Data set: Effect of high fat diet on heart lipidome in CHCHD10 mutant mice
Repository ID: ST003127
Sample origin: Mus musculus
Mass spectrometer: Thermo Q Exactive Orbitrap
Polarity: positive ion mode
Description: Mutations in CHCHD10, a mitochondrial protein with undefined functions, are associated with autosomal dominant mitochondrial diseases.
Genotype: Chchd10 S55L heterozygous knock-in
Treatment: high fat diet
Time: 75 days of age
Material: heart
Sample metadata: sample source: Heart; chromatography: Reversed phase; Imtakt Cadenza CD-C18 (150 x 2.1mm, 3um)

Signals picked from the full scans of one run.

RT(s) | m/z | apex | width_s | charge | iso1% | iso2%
1509 | 893.7947 | 1.1e6 | 6 | 1 | 68 | -
1509 | 765.5760 | 8.6e5 | 13 | - | - | -
1509 | 602.5216 | 8.2e5 | 14 | - | - | -
1509 | 872.8124 | 7.6e5 | 6 | - | - | -
1509 | 920.8998 | 6.9e5 | 6 | - | - | -
1509 | 660.9509 | 4.7e5 | 8 | - | - | -
1509 | 810.7518 | 4.7e5 | 5 | - | - | -
1509 | 1019.9681 | 4.5e5 | 10 | - | - | -
1509 | 861.7710 | 3.7e5 | 7 | - | - | -
1510 | 786.5993 | 4.0e6 | 5 | - | - | -
1510 | 537.5233 | 3.3e6 | 8 | 1 | 46 | -
1510 | 963.8332 | 2.7e6 | 10 | 1 | 42 | -
1510 | 788.6148 | 2.5e6 | 11 | - | - | -
1510 | 953.7905 | 2.0e6 | 11 | 1 | 81 | -
1510 | 1042.9704 | 1.7e6 | 10 | 1 | 52 | -
1510 | 591.5703 | 1.6e6 | 11 | 1 | 50 | -
1510 | 819.7787 | 1.3e6 | 7 | 1 | 77 | -
1510 | 811.6030 | 1.2e6 | 10 | - | - | -
1510 | 565.5542 | 1.2e6 | 12 | - | - | -
1510 | 989.8489 | 8.6e5 | 8 | - | - | -
1510 | 1017.9060 | 6.7e5 | 10 | - | - | -
1510 | 632.5275 | 6.1e5 | 13 | - | - | -
1510 | 834.7530 | 5.6e5 | 22 | - | - | -
1511 | 371.3155 | 4.0e6 | 170 | - | - | -
1511 | 810.7899 | 3.5e6 | 7 | 1 | 68 | 10
1511 | 633.5809 | 2.5e6 | 10 | 1 | 58 | -
1511 | 631.5647 | 1.7e6 | 10 | 1 | 47 | -
1511 | 1029.9604 | 1.1e6 | 12 | - | - | -
1511 | 1022.7964 | 7.2e5 | 11 | - | - | -
1511 | 627.5336 | 2.2e5 | 6 | - | - | -
1513 | 964.8686 | 4.7e6 | 11 | 1 | 82 | -
1513 | 927.7751 | 4.6e6 | 10 | 1 | 66 | 25
1513 | 907.9253 | 2.3e6 | 6 | - | - | -
1513 | 764.5739 | 1.7e6 | 144 | - | - | -
1513 | 566.5586 | 8.7e5 | 6 | - | - | -
1513 | 818.7939 | 5.8e5 | 8 | - | - | -
1513 | 1076.9051 | 4.0e5 | 8 | - | - | -
1513 | 969.8203 | 4.0e5 | 10 | - | - | -
1514 | 907.7292 | 9.9e5 | 8 | - | - | -
1514 | 388.3420 | 7.2e5 | 166 | - | - | -
